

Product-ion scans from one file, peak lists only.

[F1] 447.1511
395.148   100
396.153   27
397.151   5
